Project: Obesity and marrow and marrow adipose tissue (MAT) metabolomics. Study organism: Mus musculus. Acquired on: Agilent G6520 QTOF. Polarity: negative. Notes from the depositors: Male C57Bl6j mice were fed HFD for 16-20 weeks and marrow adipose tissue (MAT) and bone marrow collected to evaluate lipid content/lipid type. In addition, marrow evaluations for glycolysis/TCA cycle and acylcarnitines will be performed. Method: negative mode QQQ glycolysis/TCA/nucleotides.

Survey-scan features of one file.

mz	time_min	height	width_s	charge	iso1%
519.288	27.54	3.6e2	9	-	-
272.889	27.54	3.5e2	9	-	-
675.351	27.54	3.3e2	11	-	-
375.186	27.54	3.3e2	10	-	-
502.281	27.56	6.9e2	6	-	-
464.266	27.56	6.3e2	14	-	-
605.346	27.56	3.6e2	35	-	-
546.314	27.58	4.2e2	7	-	-
260.922	27.58	3.8e2	24	-	-
294.888	27.59	5.6e2	7	-	-
500.268	27.59	4.1e2	9	-	-
504.298	27.61	7.8e2	18	-	-
279.237	27.61	4.7e2	6	-	-
372.867	27.62	4.0e2	7	-	-
446.239	27.64	6.5e2	8	-	-
673.346	27.64	4.7e2	20	-	-
472.252	27.66	7.1e2	34	-	-
434.302	27.66	7.1e2	10	-	-
447.270	27.66	6.9e2	17	-	-
532.317	27.66	5.7e2	23	-	-
259.923	27.66	5.4e2	39	-	-
444.866	27.66	5.2e2	9	-	-
591.340	27.66	4.5e2	7	-	-
665.331	27.66	4.3e2	33	-	-
664.332	27.66	4.1e2	7	-	-
533.316	27.66	3.5e2	7	-	-
505.281	27.67	7.3e2	12	-	-
253.220	27.67	6.7e2	14	-	-
527.272	27.67	4.9e2	8	-	-
485.265	27.67	4.3e2	21	-	-
352.857	27.69	8.0e2	4	-	-
261.055	27.69	6.4e2	16	-	-
119.028	27.69	6.1e2	10	-	-
638.334	27.69	4.5e2	23	-	-
211.931	27.69	4.3e2	12	-	-
156.943	27.69	3.9e2	9	-	-
661.380	27.69	3.7e2	19	-	-
270.905	27.71	4.6e2	19	-	-
473.277	27.72	7.0e2	9	-	-
348.881	27.72	5.6e2	9	-	-
367.888	27.72	5.5e2	82	-	-
546.315	27.72	4.9e2	6	-	-
681.351	27.72	3.9e2	22	-	-
475.289	27.74	4.1e2	6	-	-
699.364	27.74	3.5e2	9	-	-
442.871	27.76	8.2e2	23	-	-
663.345	27.76	7.2e2	15	-	-
419.213	27.76	6.0e2	12	-	-
445.242	27.76	5.8e2	17	-	-
332.918	27.77	4.8e2	11	-	-
671.334	27.77	4.0e2	8	-	-
130.994	27.79	5.6e2	17	-	-
257.928	27.81	8.2e2	17	-	-
156.947	27.81	4.1e2	17	-	-
372.872	27.82	4.8e2	18	-	-
241.219	27.84	6.7e2	22	-	-
309.099	27.84	4.9e2	15	-	-
253.217	27.84	4.5e2	13	-	-
664.335	27.84	4.1e2	26	-	-
290.908	27.86	8.7e2	46	-	-
330.922	27.86	8.4e2	42	-	-
314.906	27.86	7.2e2	27	-	-
313.905	27.86	5.1e2	7	-	-
532.320	27.86	4.3e2	29	-	-
214.913	27.86	3.8e2	10	-	-
434.295	27.87	5.9e2	12	-	-
194.907	27.87	5.1e2	11	-	-
444.975	27.87	4.3e2	21	-	-
491.270	27.89	5.8e2	11	-	-
276.934	27.89	4.5e2	21	-	-
326.018	27.89	4.4e2	26	-	-
435.286	27.91	4.8e2	10	-	-
404.994	27.91	3.3e2	5	-	-
345.092	27.92	8.2e2	85	-	-
440.876	27.92	5.5e2	20	-	-
390.256	27.92	4.4e2	11	-	-
294.890	27.94	8.5e2	53	-	-
697.350	27.94	5.0e2	16	-	-
517.286	27.94	4.7e2	8	-	-
464.266	27.94	4.5e2	11	-	-
265.152	27.96	4.4e2	9	-	-
490.285	27.97	7.0e2	29	-	-
257.928	27.97	6.2e2	8	-	-
502.259	27.97	5.6e2	7	-	-
534.809	27.97	5.3e2	15	-	-
136.937	27.97	5.3e2	59	-	-
418.236	27.97	4.6e2	14	-	-
581.359	27.97	3.2e2	8	-	-
458.227	27.99	4.0e2	14	-	-
418.230	28.01	4.8e2	16	-	-
155.947	28.02	5.3e2	66	-	-
534.813	28.04	5.3e2	63	-	-
248.046	28.04	3.2e2	9	-	-
546.317	28.06	5.7e2	6	-	-
430.838	28.06	5.6e2	21	-	-
282.253	28.06	3.5e2	7	-	-
464.273	28.09	3.6e2	10	-	-
375.181	28.09	3.1e2	9	-	-
530.314	28.11	6.2e2	17	-	-
430.975	28.11	5.9e2	27	-	-
460.234	28.11	4.0e2	14	-	-
502.273	28.12	5.2e2	13	-	-
527.282	28.12	3.9e2	12	-	-
579.330	28.12	3.2e2	13	-	-
325.183	28.14	6.8e2	15	-	-
470.255	28.14	6.8e2	16	-	-
274.053	28.14	6.6e2	39	-	-
404.994	28.14	5.2e2	17	-	-
449.293	28.14	4.8e2	56	-	-
390.254	28.14	4.4e2	7	-	-
504.295	28.16	6.5e2	24	-	-
472.251	28.16	5.9e2	43	-	-
269.249	28.16	4.0e2	9	-	-
341.029	28.16	3.1e2	12	-	-
531.307	28.17	4.7e2	5	-	-
261.057	28.17	4.5e2	11	-	-
253.021	28.17	4.5e2	18	-	-
260.922	28.17	4.4e2	11	-	-
297.159	28.17	3.8e2	16	-	-
176.045	28.19	7.4e2	139	-	-
505.281	28.19	6.2e2	20	-	-
372.868	28.19	5.7e2	58	-	-
211.930	28.19	4.1e2	29	-	-
180.991	28.21	5.4e2	38	-	-
293.178	28.21	5.4e2	24	-	-
249.974	28.21	4.3e2	21	-	-
347.086	28.21	4.0e2	12	-	-
327.020	28.22	8.0e2	16	-	-
164.835	28.22	6.2e2	13	-	-
445.236	28.22	3.7e2	11	-	-
325.189	28.24	7.5e2	9	-	-
486.256	28.24	6.9e2	43	-	-
402.998	28.24	6.1e2	29	-	-
419.212	28.24	4.7e2	17	-	-
546.318	28.24	3.5e2	9	-	-
257.927	28.25	7.4e2	23	-	-
419.225	28.25	3.8e2	12	-	-
412.827	28.27	7.4e2	12	-	-
265.148	28.27	6.8e2	40	-	-
194.910	28.27	5.8e2	9	-	-
663.341	28.27	5.6e2	59	-	-
671.337	28.27	5.3e2	60	-	-
491.274	28.27	5.1e2	32	-	-
697.355	28.27	3.9e2	8	-	-
313.910	28.29	5.8e2	27	-	-
227.200	28.29	5.8e2	15	-	-
371.871	28.29	5.7e2	26	-	-
699.355	28.29	3.8e2	9	-	-
368.886	28.29	3.1e2	4	-	-
260.918	28.30	3.9e2	9	-	-
444.863	28.30	3.1e2	9	-	-
418.231	28.32	5.0e2	10	-	-
329.092	28.32	3.6e2	14	-	-
291.096	28.32	3.2e2	8	-	-
358.159	28.32	3.0e2	5	-	-
664.348	28.32	3.0e2	10	-	-
332.917	28.34	4.2e2	14	-	-
401.201	28.34	3.0e2	9	-	-
697.344	28.35	3.0e2	8	-	-
130.992	28.37	5.3e2	29	-	-
727.359	28.37	5.0e2	33	-	-
516.286	28.37	4.9e2	20	-	-
230.917	28.37	3.8e2	18	-	-
356.994	28.37	3.2e2	9	-	-
253.024	28.39	4.7e2	10	-	-
250.981	28.39	3.8e2	12	-	-
511.280	28.39	3.4e2	11	-	-
276.051	28.39	3.1e2	12	-	-
156.945	28.42	5.0e2	24	-	-
209.938	28.44	7.3e2	6	-	-
490.288	28.44	6.2e2	12	-	-
398.865	28.44	4.5e2	4	-	-
471.260	28.44	4.4e2	8	-	-
261.057	28.44	3.8e2	17	-	-
661.371	28.44	3.4e2	19	-	-
605.353	28.45	3.0e2	8	-	-
515.288	28.47	7.3e2	6	-	-
534.807	28.47	4.0e2	8	-	-
475.259	28.47	3.3e2	11	-	-
530.320	28.49	8.2e2	11	-	-
253.218	28.49	6.7e2	45	-	-
297.151	28.49	6.2e2	7	-	-
257.924	28.49	5.3e2	13	-	-
241.216	28.49	4.7e2	19	-	-
276.932	28.49	4.3e2	8	-	-
502.267	28.50	6.3e2	41	-	-
440.875	28.50	5.8e2	23	-	-
235.919	28.50	4.8e2	11	-	-
272.887	28.50	4.1e2	6	-	-
130.993	28.52	4.7e2	6	-	-
456.831	28.52	4.6e2	25	-	-
316.064	28.52	4.0e2	18	-	-
430.978	28.52	3.9e2	7	-	-
462.274	28.54	7.2e2	23	-	-
473.272	28.54	7.0e2	8	-	-
398.862	28.54	4.2e2	5	-	-
460.234	28.54	3.5e2	20	-	-
419.207	28.55	4.9e2	11	-	-
442.867	28.57	7.8e2	58	-	-
517.283	28.57	6.3e2	48	-	-
